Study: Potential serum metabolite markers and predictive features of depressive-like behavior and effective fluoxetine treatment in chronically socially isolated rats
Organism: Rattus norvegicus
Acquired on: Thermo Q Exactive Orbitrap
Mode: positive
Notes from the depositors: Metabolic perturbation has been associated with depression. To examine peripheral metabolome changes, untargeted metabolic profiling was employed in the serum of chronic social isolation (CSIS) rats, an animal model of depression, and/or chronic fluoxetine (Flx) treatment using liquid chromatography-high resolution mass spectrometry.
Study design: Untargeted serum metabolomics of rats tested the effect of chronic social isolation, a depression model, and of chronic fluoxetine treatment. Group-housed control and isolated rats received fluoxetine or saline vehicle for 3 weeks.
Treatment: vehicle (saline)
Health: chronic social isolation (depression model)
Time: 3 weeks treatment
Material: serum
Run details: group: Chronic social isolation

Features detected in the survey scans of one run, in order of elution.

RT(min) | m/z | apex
16.98 | 188.139 | 8.1e4
16.98 | 138.091 | 7.7e4
16.98 | 130.076 | 7.0e4
16.98 | 142.086 | 6.4e4
16.98 | 537.206 | 5.1e4
16.98 | 782.566 | 4.7e4
16.98 | 493.241 | 4.5e4
16.98 | 91.095 | 4.4e4
16.98 | 546.351 | 3.6e4
16.98 | 164.092 | 3.5e4
16.98 | 173.128 | 3.3e4
16.98 | 145.097 | 2.8e4
16.98 | 117.066 | 2.6e4
17.04 | 83.068 | 8.4e4
17.04 | 83.052 | 8.3e4
17.04 | 351.211 | 3.0e4
17.09 | 205.154 | 5.1e5
17.09 | 123.594 | 3.3e5
17.09 | 268.162 | 9.6e4
17.09 | 117.102 | 6.9e4
17.09 | 229.154 | 6.4e4
17.09 | 83.069 | 4.3e4
17.09 | 280.091 | 2.7e4
17.15 | 61.040 | 6.5e5
17.15 | 74.060 | 4.8e5
17.15 | 263.111 | 1.9e5
17.15 | 121.068 | 1.9e5
17.15 | 187.144 | 5.9e4
17.15 | 135.087 | 2.2e4
17.20 | 141.113 | 2.9e5
17.20 | 204.134 | 2.8e5
17.20 | 226.116 | 1.5e5
17.20 | 279.154 | 6.7e4
17.20 | 83.081 | 4.6e4
17.20 | 83.042 | 4.2e4
17.20 | 164.067 | 2.6e4
17.26 | 90.055 | 8.6e5
17.26 | 164.074 | 7.0e5
17.26 | 134.094 | 1.7e5
17.26 | 341.087 | 5.7e4
17.26 | 279.202 | 5.0e4
17.26 | 117.067 | 4.4e4
17.26 | 246.133 | 4.3e4
17.26 | 255.003 | 3.6e4
17.26 | 178.071 | 3.1e4
17.26 | 180.102 | 3.0e4
17.26 | 152.036 | 2.5e4
17.26 | 103.058 | 1.8e4
17.26 | 345.147 | 1.8e4
17.31 | 177.061 | 6.8e5
17.31 | 128.070 | 6.5e5
17.31 | 190.157 | 4.6e5
17.31 | 144.138 | 4.5e5
17.31 | 155.079 | 3.6e5
17.31 | 60.045 | 2.6e5
17.31 | 331.132 | 1.3e5
17.31 | 233.021 | 1.2e5
17.31 | 319.105 | 1.1e5
17.31 | 211.141 | 8.5e4
17.31 | 309.150 | 7.2e4
17.31 | 83.069 | 6.2e4
17.31 | 239.148 | 6.1e4
17.31 | 228.170 | 5.3e4
17.31 | 159.113 | 3.5e4
17.31 | 132.081 | 2.4e4
17.31 | 153.102 | 2.2e4
17.31 | 137.107 | 2.2e4
17.31 | 223.106 | 1.9e4
17.37 | 244.129 | 3.2e5
17.37 | 163.031 | 3.3e4
17.37 | 87.100 | 2.7e4
17.37 | 277.200 | 2.2e4
17.37 | 166.122 | 2.2e4
17.37 | 124.082 | 2.1e4
17.37 | 158.081 | 2.0e4
17.42 | 153.113 | 1.6e5
17.42 | 167.998 | 2.3e4
17.42 | 300.201 | 1.7e4
17.48 | 133.063 | 2.4e4
17.48 | 200.040 | 2.1e4
17.54 | 132.102 | 1.1e6
17.54 | 213.098 | 9.5e4
17.54 | 145.097 | 3.4e4
17.54 | 103.086 | 3.1e4
17.54 | 139.123 | 2.2e4
17.54 | 204.123 | 2.0e4
17.54 | 136.087 | 2.0e4
17.59 | 144.982 | 7.6e5
17.59 | 61.040 | 7.2e5
17.59 | 74.060 | 5.4e5
17.59 | 114.066 | 5.2e5
17.59 | 90.977 | 2.5e5
17.59 | 158.964 | 1.2e5
17.59 | 195.160 | 9.5e4
17.59 | 112.099 | 3.2e4
17.59 | 362.925 | 2.5e4
17.59 | 106.086 | 2.1e4
17.59 | 189.046 | 1.9e4
17.59 | 368.424 | 1.8e4
17.59 | 249.105 | 1.8e4
17.59 | 202.107 | 1.7e4
17.59 | 193.143 | 1.7e4
17.65 | 104.107 | 1.4e6
17.65 | 88.076 | 1.4e6
17.65 | 130.159 | 7.4e5
17.65 | 90.091 | 7.3e5
17.65 | 60.056 | 3.7e5
17.65 | 260.171 | 7.4e4
17.65 | 156.138 | 4.0e4
17.65 | 238.109 | 3.9e4
17.65 | 156.042 | 3.3e4
17.65 | 150.091 | 2.4e4
17.65 | 153.033 | 2.3e4
17.65 | 242.102 | 2.1e4
17.65 | 210.133 | 2.0e4
17.65 | 167.106 | 1.9e4
17.65 | 134.081 | 1.9e4
17.65 | 152.026 | 1.7e4
17.65 | 96.057 | 1.7e4
17.70 | 99.092 | 1.9e4
17.70 | 127.050 | 1.7e4
17.76 | 163.107 | 2.2e5
17.76 | 170.165 | 1.3e5
17.76 | 88.050 | 4.6e4
17.76 | 168.065 | 2.4e4
17.81 | 105.042 | 6.6e5
17.81 | 118.122 | 1.8e4
17.87 | 167.998 | 3.1e4
17.87 | 238.027 | 1.7e4
17.92 | 151.625 | 4.0e5
17.92 | 83.069 | 7.3e4
17.98 | 189.134 | 2.2e5
17.98 | 295.150 | 5.6e4
18.03 | 153.091 | 1.7e4
18.09 | 276.166 | 6.3e4
18.09 | 582.292 | 1.7e4
18.15 | 331.147 | 3.3e5
18.15 | 291.154 | 2.3e5
18.15 | 232.140 | 2.3e5
18.15 | 353.129 | 1.2e5
18.15 | 189.073 | 6.8e4
18.15 | 273.144 | 3.6e4
18.15 | 222.068 | 3.6e4
18.15 | 352.320 | 3.4e4
18.15 | 156.102 | 2.4e4
18.15 | 136.048 | 2.4e4
18.15 | 158.081 | 2.0e4
18.20 | 132.102 | 1.2e6
18.20 | 90.055 | 1.1e6
18.20 | 84.081 | 8.8e5
18.20 | 144.982 | 7.5e5
18.20 | 123.055 | 6.4e5
18.20 | 139.098 | 5.5e5
18.20 | 125.015 | 3.2e5
18.20 | 122.071 | 5.5e4
18.20 | 761.934 | 4.0e4
18.20 | 180.086 | 3.6e4
18.20 | 133.032 | 2.5e4
18.20 | 122.547 | 2.4e4
18.20 | 94.062 | 2.3e4
18.20 | 172.058 | 2.3e4
18.20 | 92.110 | 2.1e4
18.20 | 406.328 | 1.7e4
18.37 | 662.883 | 2.5e4
18.42 | 95.060 | 1.5e6
18.42 | 144.982 | 7.6e5
18.42 | 128.070 | 3.9e5
18.42 | 150.058 | 1.0e5
18.42 | 215.125 | 3.4e4
18.42 | 102.034 | 2.3e4
18.42 | 242.925 | 2.2e4
18.42 | 208.133 | 2.2e4
18.42 | 216.084 | 2.0e4
18.48 | 206.152 | 1.4e6
18.48 | 74.060 | 5.3e5
18.48 | 60.056 | 3.1e5
18.48 | 61.029 | 1.8e5
18.48 | 204.134 | 3.8e4
18.48 | 133.063 | 2.4e4
18.54 | 114.066 | 5.7e5
18.54 | 76.039 | 2.1e5
18.54 | 161.128 | 7.0e4
18.54 | 141.066 | 3.1e4
18.54 | 157.097 | 2.9e4
18.54 | 222.148 | 2.4e4
18.54 | 167.089 | 2.2e4
18.54 | 121.084 | 2.0e4
18.54 | 170.096 | 1.8e4
18.54 | 238.115 | 1.8e4
18.54 | 201.073 | 1.8e4
18.54 | 182.081 | 1.7e4
18.59 | 130.086 | 4.3e5
18.59 | 141.113 | 3.1e5
18.59 | 125.107 | 1.1e5
18.59 | 240.106 | 5.9e4
18.59 | 126.055 | 4.6e4
18.59 | 201.991 | 2.8e4
18.59 | 154.050 | 2.8e4
18.59 | 144.081 | 2.6e4
18.59 | 151.086 | 2.3e4
18.59 | 105.070 | 2.0e4
18.59 | 171.076 | 1.8e4
18.59 | 147.076 | 1.8e4
18.59 | 210.133 | 1.7e4
18.59 | 235.089 | 1.7e4
18.59 | 192.138 | 1.7e4
18.65 | 124.039 | 2.0e5
18.65 | 83.068 | 7.2e4
18.70 | 156.149 | 1.9e5
18.70 | 155.081 | 2.7e4
18.76 | 144.982 | 7.4e5
18.76 | 74.060 | 5.0e5
18.76 | 130.134 | 3.0e5
18.76 | 110.060 | 9.7e4
18.76 | 113.107 | 7.4e4
18.76 | 80.948 | 6.8e4
18.76 | 250.177 | 5.1e4
18.76 | 138.055 | 4.7e4
18.76 | 172.144 | 4.0e4
18.76 | 164.920 | 3.7e4
18.76 | 216.922 | 3.7e4
18.76 | 213.159 | 3.7e4
18.76 | 126.018 | 2.8e4
18.76 | 89.059 | 2.5e4
18.76 | 101.061 | 2.4e4
18.76 | 168.077 | 2.2e4
18.76 | 148.935 | 2.0e4
18.76 | 165.102 | 1.9e4
18.76 | 87.100 | 1.8e4
18.81 | 104.107 | 1.2e6
18.81 | 126.102 | 3.4e5
18.81 | 72.081 | 3.3e5
18.81 | 109.076 | 9.8e4
18.81 | 270.977 | 3.5e4
18.81 | 209.946 | 3.2e4
18.81 | 164.930 | 2.3e4
18.81 | 192.102 | 2.2e4
18.81 | 121.974 | 2.1e4
18.81 | 80.037 | 2.1e4
18.87 | 117.138 | 2.3e5
18.87 | 83.052 | 5.4e4
18.92 | 105.042 | 5.1e5
18.92 | 213.983 | 2.0e4
18.98 | 83.058 | 3.7e5
19.03 | 135.003 | 1.5e5
19.03 | 107.967 | 5.4e4
19.03 | 252.126 | 3.7e4
19.03 | 143.154 | 2.5e4
19.03 | 430.912 | 2.0e4
19.09 | 317.218 | 3.9e4
19.09 | 82.945 | 2.7e4
19.09 | 132.987 | 2.2e4
19.14 | 874.698 | 2.7e5
19.14 | 104.070 | 2.1e5
19.14 | 69.045 | 1.2e5
19.14 | 226.951 | 1.2e5
19.14 | 874.196 | 1.1e5
19.14 | 112.112 | 5.6e4
19.14 | 880.193 | 3.1e4
19.14 | 394.300 | 2.5e4
19.14 | 147.983 | 1.9e4
19.14 | 238.027 | 1.9e4
19.14 | 133.086 | 1.8e4
19.14 | 148.993 | 1.7e4
19.20 | 118.086 | 1.6e6
19.20 | 64.016 | 8.4e5
19.20 | 146.165 | 8.4e5
19.20 | 114.066 | 5.2e5
19.20 | 171.149 | 4.6e5
19.20 | 114.091 | 3.0e5
19.20 | 188.175 | 2.6e5
19.20 | 124.039 | 2.2e5
19.20 | 874.447 | 2.1e5
19.20 | 129.138 | 1.6e5
19.20 | 209.054 | 1.2e5
19.20 | 124.058 | 5.1e4
19.20 | 238.111 | 4.5e4
19.20 | 132.003 | 3.6e4
19.20 | 126.091 | 3.4e4
19.20 | 180.065 | 3.1e4
19.20 | 154.086 | 2.7e4
19.20 | 239.097 | 2.6e4
19.20 | 140.107 | 2.5e4
19.20 | 161.164 | 2.5e4
19.20 | 152.026 | 2.3e4
19.20 | 236.164 | 2.2e4
19.20 | 294.938 | 2.1e4
19.20 | 196.154 | 2.0e4
19.20 | 155.993 | 1.8e4
19.20 | 152.082 | 1.7e4
19.25 | 151.096 | 2.6e5
19.25 | 136.076 | 5.2e4
19.25 | 227.084 | 4.5e4
19.25 | 230.211 | 3.4e4
19.25 | 152.107 | 2.7e4
19.25 | 149.023 | 2.1e4
19.25 | 112.039 | 1.8e4
19.25 | 276.195 | 1.7e4
19.25 | 189.080 | 1.7e4
19.31 | 95.060 | 1.6e6
19.31 | 104.107 | 1.5e6
19.31 | 84.057 | 4.4e5
19.31 | 141.113 | 2.9e5
19.31 | 83.040 | 4.7e4
19.31 | 77.070 | 4.5e4
19.31 | 178.086 | 2.9e4
19.31 | 165.096 | 2.0e4
19.31 | 406.328 | 1.8e4
19.36 | 83.063 | 3.8e5
19.36 | 786.597 | 1.7e4
19.42 | 83.058 | 3.6e5
19.58 | 141.113 | 2.6e5
19.58 | 131.129 | 6.3e4
19.58 | 128.082 | 3.7e4
19.58 | 83.081 | 3.0e4
19.58 | 72.044 | 2.5e4
19.58 | 196.118 | 2.2e4
19.64 | 118.086 | 1.4e6
19.64 | 88.076 | 1.4e6
19.64 | 90.091 | 6.9e5
19.64 | 144.982 | 6.4e5
19.64 | 60.045 | 2.7e5
19.64 | 102.055 | 2.6e5
19.64 | 113.084 | 1.9e5
19.64 | 112.082 | 1.4e5
19.64 | 152.070 | 5.9e4
19.64 | 222.085 | 2.7e4
19.64 | 161.128 | 2.5e4
19.64 | 257.303 | 2.1e4
19.64 | 134.060 | 2.0e4
19.64 | 125.043 | 1.8e4
19.70 | 84.081 | 9.8e5
19.70 | 215.035 | 2.5e5
19.70 | 217.033 | 1.0e5
19.70 | 112.092 | 9.1e4
19.70 | 112.076 | 4.5e4
19.70 | 83.080 | 3.0e4
19.70 | 116.080 | 2.9e4
19.70 | 165.112 | 2.5e4
19.70 | 97.048 | 1.7e4
19.75 | 188.175 | 1.2e6
19.75 | 96.064 | 2.3e5
19.75 | 136.087 | 2.3e5
19.75 | 285.088 | 2.1e5
19.75 | 287.086 | 9.1e4
19.75 | 134.069 | 8.4e4
19.75 | 68.050 | 4.5e4
19.75 | 96.057 | 3.4e4
19.75 | 174.008 | 3.2e4
19.75 | 174.112 | 2.5e4
19.75 | 119.060 | 2.2e4
19.75 | 344.227 | 1.8e4
19.75 | 80.037 | 1.8e4
19.75 | 380.255 | 1.6e4
19.81 | 112.083 | 1.6e5
19.81 | 112.090 | 1.1e5
19.86 | 90.055 | 6.8e5
19.86 | 139.018 | 3.2e5
19.86 | 134.081 | 1.9e4
19.86 | 128.062 | 1.8e4
19.92 | 103.123 | 9.9e4
19.97 | 144.982 | 6.2e5
19.97 | 170.128 | 2.9e4
20.03 | 114.066 | 4.4e5
20.03 | 159.149 | 2.0e5
20.03 | 122.547 | 1.9e5
20.03 | 83.069 | 5.5e4
20.03 | 220.934 | 4.7e4
20.08 | 209.042 | 1.2e5
20.08 | 212.032 | 3.8e4
20.08 | 299.970 | 3.5e4
20.08 | 125.981 | 2.3e4
20.14 | 296.970 | 1.2e5
20.14 | 340.996 | 4.1e4
20.14 | 255.943 | 4.1e4
20.14 | 143.997 | 3.0e4
20.14 | 157.133 | 1.8e4
20.19 | 125.986 | 5.6e5
20.19 | 140.001 | 1.4e5
20.19 | 227.034 | 1.3e5
20.19 | 174.160 | 7.5e4
20.19 | 186.007 | 5.9e4
20.19 | 167.020 | 5.1e4
20.19 | 168.010 | 4.8e4
20.19 | 142.097 | 4.1e4
20.19 | 200.023 | 3.7e4
20.19 | 167.019 | 2.9e4
20.19 | 241.049 | 2.8e4
20.19 | 312.942 | 2.8e4
20.19 | 167.003 | 1.6e4
20.25 | 208.039 | 1.6e6
20.25 | 139.018 | 1.2e6
20.25 | 84.057 | 3.3e5
20.25 | 102.034 | 2.6e5
20.25 | 222.055 | 2.0e5
20.25 | 180.044 | 1.5e5
20.25 | 97.991 | 1.4e5
20.25 | 213.018 | 7.6e4
20.25 | 84.959 | 4.8e4
20.25 | 102.535 | 3.2e4
